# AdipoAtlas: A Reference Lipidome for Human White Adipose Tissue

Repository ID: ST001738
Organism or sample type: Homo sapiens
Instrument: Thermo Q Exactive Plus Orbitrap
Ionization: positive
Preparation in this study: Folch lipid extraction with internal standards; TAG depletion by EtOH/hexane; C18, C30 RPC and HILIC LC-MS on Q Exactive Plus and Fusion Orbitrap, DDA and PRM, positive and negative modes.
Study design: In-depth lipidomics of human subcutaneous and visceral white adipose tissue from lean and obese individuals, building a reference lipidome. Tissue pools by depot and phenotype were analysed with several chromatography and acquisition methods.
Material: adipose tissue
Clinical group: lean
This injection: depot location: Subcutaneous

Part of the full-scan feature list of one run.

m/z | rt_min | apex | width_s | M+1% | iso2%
379.711 | 3.10 | 1.2e6 | 17 | 33 | -
177.055 | 3.10 | 7.9e5 | 108 | - | -
337.700 | 3.10 | 5.5e5 | 20 | - | -
313.209 | 3.10 | 4.5e5 | 7 | 32 | -
657.367 | 3.10 | 4.0e5 | 17 | 39 | -
379.180 | 3.10 | 2.6e5 | 13 | 50 | -
329.187 | 3.10 | 2.5e5 | 13 | - | -
692.406 | 3.11 | 2.2e6 | 10 | - | -
304.696 | 3.11 | 3.8e5 | 5 | - | -
189.994 | 3.11 | 3.3e5 | 10 | - | -
654.417 | 3.12 | 3.7e5 | 18 | - | -
208.005 | 3.12 | 5.0e5 | 10 | - | -
214.084 | 3.13 | 3.6e5 | 6 | - | -
214.085 | 3.14 | 3.4e5 | 5 | - | -
613.341 | 3.15 | 3.1e5 | 9 | - | -
369.723 | 3.15 | 3.0e5 | 17 | - | -
324.185 | 3.16 | 5.1e5 | 20 | - | -
249.031 | 3.16 | 3.8e5 | 10 | - | -
610.391 | 3.16 | 3.0e5 | 8 | - | -
550.629 | 3.17 | 1.5e6 | 5 | 37 | 10
155.129 | 3.19 | 3.9e5 | 3 | - | -
151.098 | 3.19 | 1.7e6 | 3 | - | -
153.114 | 3.19 | 1.4e6 | 3 | 11 | -
165.114 | 3.19 | 9.5e5 | 3 | - | -
163.098 | 3.19 | 8.6e5 | 4 | - | -
178.109 | 3.19 | 8.5e5 | 4 | - | -
190.109 | 3.19 | 6.2e5 | 6 | - | -
167.129 | 3.19 | 5.5e5 | 3 | - | -
176.093 | 3.19 | 4.9e5 | 6 | - | -
194.140 | 3.19 | 4.2e5 | 3 | - | -
167.093 | 3.19 | 4.0e5 | 3 | - | -
180.124 | 3.19 | 3.7e5 | 6 | - | -
204.125 | 3.19 | 3.6e5 | 6 | - | -
179.129 | 3.19 | 3.5e5 | 3 | - | -
177.114 | 3.19 | 3.1e5 | 6 | - | -
217.120 | 3.19 | 3.0e5 | 3 | - | -
152.118 | 3.19 | 2.9e5 | 5 | - | -
206.140 | 3.19 | 2.9e5 | 5 | - | -
231.135 | 3.19 | 2.6e5 | 9 | - | -
192.124 | 3.20 | 8.7e5 | 3 | - | -
